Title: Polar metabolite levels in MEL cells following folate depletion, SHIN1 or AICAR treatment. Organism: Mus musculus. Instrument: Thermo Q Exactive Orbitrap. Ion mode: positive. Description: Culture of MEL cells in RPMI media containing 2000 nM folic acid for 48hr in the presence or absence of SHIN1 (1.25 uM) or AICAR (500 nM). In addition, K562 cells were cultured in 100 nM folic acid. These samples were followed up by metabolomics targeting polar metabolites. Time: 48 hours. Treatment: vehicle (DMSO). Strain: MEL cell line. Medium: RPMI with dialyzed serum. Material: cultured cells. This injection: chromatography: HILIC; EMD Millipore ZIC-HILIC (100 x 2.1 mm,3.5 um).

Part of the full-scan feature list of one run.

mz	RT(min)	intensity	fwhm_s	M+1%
205.082	7.30	1.5e6	14	-
205.064	7.30	1.2e6	11	-
194.048	7.30	1.2e6	11	-
117.018	7.30	1.2e6	9	-
121.069	7.30	1.0e6	24	-
294.082	7.30	9.8e5	11	4
287.088	7.30	9.3e5	8	12
158.045	7.30	7.9e5	11	-
139.050	7.30	7.6e5	11	-
208.082	7.30	6.0e5	11	-
376.135	7.30	6.0e5	9	-
467.188	7.30	5.0e5	8	-
206.066	7.30	5.0e5	11	-
291.082	7.30	4.9e5	8	-
315.083	7.30	4.8e5	9	-
220.045	7.30	4.6e5	9	-
276.072	7.30	4.1e5	9	-
288.071	7.30	3.7e5	8	-
304.066	7.30	3.6e5	10	-
346.077	7.30	3.6e5	10	-
259.056	7.30	3.1e5	9	-
103.039	7.30	3.1e5	21	-
257.149	7.30	3.1e5	23	-
273.072	7.30	3.0e5	10	-
170.045	7.30	2.9e5	7	-
256.093	7.30	2.9e5	9	-
243.061	7.30	2.8e5	21	-
272.124	7.30	2.7e5	8	-
256.045	7.30	2.6e5	6	-
324.129	7.30	2.6e5	10	-
362.072	7.30	2.4e5	8	-
316.114	7.30	2.4e5	10	-
346.061	7.30	2.4e5	9	-
293.098	7.34	1.9e6	9	12
143.045	7.34	1.4e6	18	-
116.037	7.34	1.3e6	11	-
116.061	7.34	6.8e5	9	-
116.080	7.34	5.9e5	11	-
111.019	7.34	5.6e5	9	-
320.145	7.34	4.5e5	9	-
